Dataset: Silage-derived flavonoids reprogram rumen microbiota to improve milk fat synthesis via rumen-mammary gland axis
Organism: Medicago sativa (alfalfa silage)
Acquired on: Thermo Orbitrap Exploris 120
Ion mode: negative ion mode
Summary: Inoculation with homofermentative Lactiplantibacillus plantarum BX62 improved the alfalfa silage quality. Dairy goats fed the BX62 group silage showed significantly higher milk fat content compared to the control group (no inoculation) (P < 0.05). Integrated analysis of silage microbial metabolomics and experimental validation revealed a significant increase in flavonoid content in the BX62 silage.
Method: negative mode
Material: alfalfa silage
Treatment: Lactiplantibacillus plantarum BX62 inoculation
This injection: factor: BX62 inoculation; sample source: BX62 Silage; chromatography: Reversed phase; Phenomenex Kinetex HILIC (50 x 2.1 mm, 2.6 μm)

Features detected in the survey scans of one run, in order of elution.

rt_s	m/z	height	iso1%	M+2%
250	253.143	2.1e6	-	-
250	803.601	1.6e6	57	-
250	489.357	1.5e6	43	-
250	271.190	1.5e6	-	-
250	449.216	1.2e6	-	-
250	349.213	2.6e6	20	-
250	221.154	1.8e6	-	-
250	501.069	1.3e6	-	-
250	215.164	1.2e6	-	-
250	483.240	1.0e6	-	-
250	779.401	1.0e6	88	-
250	639.445	9.8e5	-	-
250	233.154	9.8e5	-	-
250	329.151	9.5e5	-	-
251	251.164	6.9e6	17	-
251	823.910	3.5e6	21	-
251	391.208	3.0e6	30	-
251	764.355	2.4e6	35	-
251	236.105	2.4e6	-	-
251	641.401	2.0e6	31	-
251	453.178	1.9e6	21	-
251	603.388	1.9e6	45	-
251	273.206	1.7e6	-	-
251	1027.467	1.4e6	59	-
251	209.154	1.3e6	-	-
251	605.403	1.2e6	-	-
251	367.164	1.0e6	-	-
251	514.239	9.7e5	-	-
251	521.246	2.5e6	-	-
251	372.229	1.4e6	-	-
252	498.245	4.0e6	65	-
252	339.180	3.2e6	22	-
252	736.397	2.9e6	36	-
252	197.117	2.4e6	-	-
252	372.201	2.0e6	-	-
252	421.219	1.3e6	-	-
252	134.894	1.0e6	-	-
252	520.240	8.1e6	56	-
252	374.216	3.2e6	23	-
252	345.197	2.7e6	54	-
252	643.417	2.0e6	38	-
252	691.403	1.9e6	56	-
252	235.096	1.8e6	-	-
252	323.221	1.6e6	-	-
252	743.390	1.2e6	-	-
252	675.347	1.0e6	64	-
252	1057.482	8.0e6	59	20
252	449.253	4.4e6	28	-
252	283.041	1.7e6	-	-
252	351.216	1.6e6	28	-
252	513.231	1.5e6	44	-
252	165.128	1.2e6	-	-
252	385.171	1.1e6	-	-
252	609.244	1.0e6	-	-
253	621.435	7.2e6	40	-
253	623.450	3.9e6	43	-
253	383.242	2.3e6	27	-
253	383.174	1.5e6	-	-
253	323.687	9.8e5	-	-
253	735.393	6.3e6	-	-
253	413.718	4.1e6	27	-
253	693.347	3.1e6	37	-
253	635.414	2.0e6	39	-
253	361.177	1.9e6	-	-
253	458.290	1.3e6	-	-
253	257.175	1.2e6	-	-
253	299.222	1.1e6	-	-
253	440.222	1.1e6	-	-
253	457.189	9.4e5	-	-
254	357.263	2.8e6	24	-
254	631.325	2.5e6	46	-
254	393.223	2.0e6	-	-
254	865.420	1.3e6	-	-
254	355.211	1.2e6	-	-
254	705.383	1.1e6	-	-
254	197.096	3.9e6	17	-
254	269.175	3.4e6	19	-
254	533.383	1.6e6	42	-
254	265.180	1.5e6	-	-
254	485.739	1.4e6	46	-
254	383.279	9.5e5	-	-
254	455.157	4.5e6	24	-
254	353.232	3.3e6	28	-
254	617.403	2.4e6	44	-
254	476.250	1.0e6	-	-
254	633.398	9.8e5	-	-
255	417.284	6.8e6	26	-
255	343.166	6.5e6	20	27
255	527.349	4.5e6	29	30
255	491.256	4.5e6	-	-
255	551.393	3.5e6	34	-
255	625.466	3.1e6	38	-
255	554.368	2.7e6	32	-
255	397.222	1.7e6	-	-
255	370.185	1.3e6	-	-
255	235.169	1.1e6	-	-
255	393.240	1.1e6	-	-
255	341.268	1.0e6	-	-
255	209.117	7.8e6	16	-
255	339.216	6.0e6	22	-
255	289.180	4.7e6	22	-
255	293.211	3.2e6	19	-
255	615.388	1.9e6	45	-
255	408.274	1.8e6	25	-
255	427.268	1.2e6	-	-
255	389.193	1.2e6	-	-
255	371.196	1.1e6	-	-
256	627.482	7.0e6	37	-
256	397.258	5.5e6	26	-
256	953.470	4.2e6	58	-
256	395.240	2.3e6	23	-
256	1027.512	2.0e6	67	-
256	983.520	1.6e6	-	-
256	649.463	1.3e6	-	-
256	425.251	1.1e6	-	-
256	410.290	1.0e6	-	-
256	797.467	1.0e6	-	-
256	413.162	9.8e5	-	-
256	895.435	1.4e6	-	-
256	187.133	1.0e6	-	-
256	376.232	5.2e6	20	-
256	213.149	3.8e6	14	-
256	425.216	3.3e6	46	-
256	485.326	2.7e6	31	-
256	491.757	2.3e6	-	-
256	513.251	1.3e6	51	-
257	72.380	2.4e6	-	-
257	969.507	1.7e6	118	-
257	559.362	1.4e6	34	-
257	909.482	1.3e6	66	-
257	391.224	4.9e6	31	-
257	101.278	1.6e6	-	-
257	425.147	1.6e6	-	-
258	469.079	6.5e6	23	8
258	407.254	1.3e6	-	-
258	962.516	9.5e5	66	-
258	484.230	9.4e5	47	-
258	293.175	6.4e6	18	-
258	506.261	4.7e6	62	-
258	424.208	4.0e6	58	-
258	984.510	2.8e6	90	-
258	351.229	2.6e6	21	-
258	1013.532	1.7e6	59	-
258	939.493	7.2e6	61	-
258	893.414	3.6e6	41	-
258	807.414	3.4e6	59	-
258	407.172	1.8e6	-	-
258	1007.022	1.2e6	-	-
258	999.514	9.7e5	-	-
259	101.279	3.1e6	-	-
259	927.492	2.8e6	54	19
259	101.390	1.3e6	-	-
259	786.427	3.0e6	87	-
259	447.237	2.5e6	-	-
259	974.493	1.8e6	35	28
259	278.915	1.5e6	-	-
259	297.133	1.4e6	-	-
259	956.491	1.4e6	-	-
259	599.296	1.1e6	-	-
259	279.195	5.3e6	19	-
259	978.019	4.1e6	29	-
259	1005.506	3.1e6	50	23
259	267.159	2.8e6	22	-
259	675.336	1.9e6	39	-
259	375.165	1.6e6	28	-
259	971.479	1.5e6	65	23
259	104.611	1.5e6	-	-
259	529.228	1.5e6	29	-
259	104.836	1.5e6	-	-
259	431.242	1.4e6	-	-
259	474.261	1.4e6	-	-
259	301.201	1.2e6	-	-
259	577.267	1.1e6	-	-
260	1001.529	4.6e6	-	-
260	337.164	2.6e6	40	-
260	559.277	2.6e6	27	-
260	945.518	2.2e6	-	-
260	811.447	1.2e6	42	-
260	255.195	2.2e6	-	-
260	496.253	1.2e6	-	-
260	380.279	1.1e6	-	-
261	313.228	1.7e6	-	-
261	583.277	1.3e6	-	-
261	349.128	1.0e6	-	-
261	363.193	9.8e5	-	-
261	1004.502	6.6e6	-	-
261	104.725	6.5e6	-	-
261	1032.545	3.2e6	36	-
261	942.464	3.2e6	-	-
261	1002.533	2.5e6	-	-
261	104.836	1.8e6	-	-
261	282.076	1.5e6	-	-
261	108.611	1.2e6	-	-
261	1042.490	2.2e6	-	-
262	537.414	4.3e6	44	-
262	422.289	3.5e6	29	-
262	621.435	2.5e6	36	-
262	522.770	1.8e6	-	-
262	1079.517	1.3e6	60	-
262	339.180	1.2e6	-	-
